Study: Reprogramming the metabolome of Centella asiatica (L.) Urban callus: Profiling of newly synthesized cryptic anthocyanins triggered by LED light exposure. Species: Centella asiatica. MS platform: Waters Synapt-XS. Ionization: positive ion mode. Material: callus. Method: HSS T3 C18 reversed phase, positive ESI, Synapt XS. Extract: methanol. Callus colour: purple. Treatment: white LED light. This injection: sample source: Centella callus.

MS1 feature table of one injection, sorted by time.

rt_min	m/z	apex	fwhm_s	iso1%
0.99	444.160	2.1e2	2	-
0.99	268.106	3.0e2	1	-
0.99	594.277	2.4e2	2	-
0.99	885.322	2.0e2	1	-
0.99	610.282	1.9e2	2	-
0.99	528.192	1.8e2	1	-
1.00	434.223	3.8e2	2	-
1.00	168.081	3.7e2	1	-
1.00	448.210	3.6e2	3	-
1.00	448.194	3.5e2	1	-
1.00	462.226	2.9e2	1	-
1.00	338.187	2.9e2	1	-
1.00	196.099	2.7e2	1	-
1.00	370.207	2.7e2	1	-
1.00	384.129	2.5e2	3	-
1.00	353.183	2.4e2	2	-
1.00	867.292	2.1e2	1	-
1.00	506.244	1.8e2	1	-
1.00	687.232	3.9e2	2	37
1.00	362.186	3.7e2	2	-
1.00	253.093	3.2e2	3	-
1.00	223.076	2.4e2	2	-
1.00	444.155	2.3e2	2	-
1.00	489.236	2.2e2	1	-
1.00	620.291	2.2e2	1	-
1.00	505.248	2.1e2	1	-
1.00	723.245	2.0e2	1	52
1.00	487.211	5.7e2	2	-
1.00	163.071	5.5e2	2	-
1.00	307.130	5.4e2	3	-
1.00	666.305	2.9e2	2	-
1.00	477.245	1.8e2	2	41
1.01	247.103	4.4e2	2	-
1.01	372.216	3.3e2	2	-
1.01	241.093	2.7e2	1	-
1.01	294.130	1.9e2	2	-
1.01	388.218	3.9e2	2	-
1.01	272.159	3.2e2	2	-
1.01	263.107	3.0e2	1	-
1.01	229.091	2.9e2	2	-
1.01	199.086	2.6e2	1	-
1.01	425.213	2.3e2	1	-
1.01	347.128	2.1e2	2	-
1.01	308.135	1.9e2	1	-
1.01	205.135	5.6e2	2	-
1.01	604.298	5.0e2	2	-
1.01	174.102	4.6e2	2	-
1.01	328.189	4.4e2	2	-
1.01	244.113	3.7e2	3	-
1.01	255.126	2.2e2	2	-
1.01	255.116	1.9e2	2	-
1.02	400.214	4.5e2	2	-
1.02	267.132	4.2e2	2	-
1.02	291.151	3.6e2	2	-
1.02	219.151	3.0e2	2	-
1.02	345.205	2.4e2	2	-
1.02	343.197	2.3e2	1	-
1.02	664.182	2.1e2	2	-
1.02	230.138	2.1e2	1	-
1.02	447.225	2.0e2	3	-
1.02	472.248	4.4e2	2	-
1.02	523.245	3.0e2	2	-
1.02	689.267	2.2e2	3	-
1.03	723.260	4.9e2	4	-
1.03	343.155	4.2e2	7	-
1.03	348.107	3.2e2	2	-
1.03	417.188	2.2e2	4	-
1.03	258.132	2.1e2	3	-
1.03	163.074	3.4e2	10	-
1.03	249.080	3.3e2	3	-
1.03	248.082	3.1e2	3	-
1.03	404.209	3.0e2	5	-
1.03	411.145	2.0e2	3	-
1.04	418.192	2.3e2	2	-
1.04	260.075	1.8e2	2	-
1.04	189.148	5.0e2	6	-
1.05	707.279	3.7e2	4	-
1.05	489.238	3.0e2	4	-
1.05	388.213	1.8e2	1	-
1.05	696.268	1.8e2	3	-
1.05	333.171	2.2e2	2	-
1.05	249.075	2.0e2	4	-
1.06	192.050	3.0e2	3	-
1.06	702.333	2.7e2	2	-
1.06	449.204	2.1e2	5	-
1.06	148.073	1.8e2	3	-
1.06	237.147	1.8e2	2	-
1.06	164.088	3.2e2	3	-
1.06	184.088	2.2e2	7	-
1.06	263.040	5.6e2	6	-
1.06	696.286	2.3e2	5	-
1.06	525.710	2.0e2	4	-
1.06	351.095	2.0e2	3	-
1.07	156.091	3.5e2	9	-
1.07	454.184	2.5e2	5	-
1.07	248.078	2.0e2	1	-
1.08	723.244	2.7e2	4	-
1.08	702.319	2.0e2	3	-
1.08	354.139	3.5e2	4	60
1.08	281.094	2.8e2	3	-
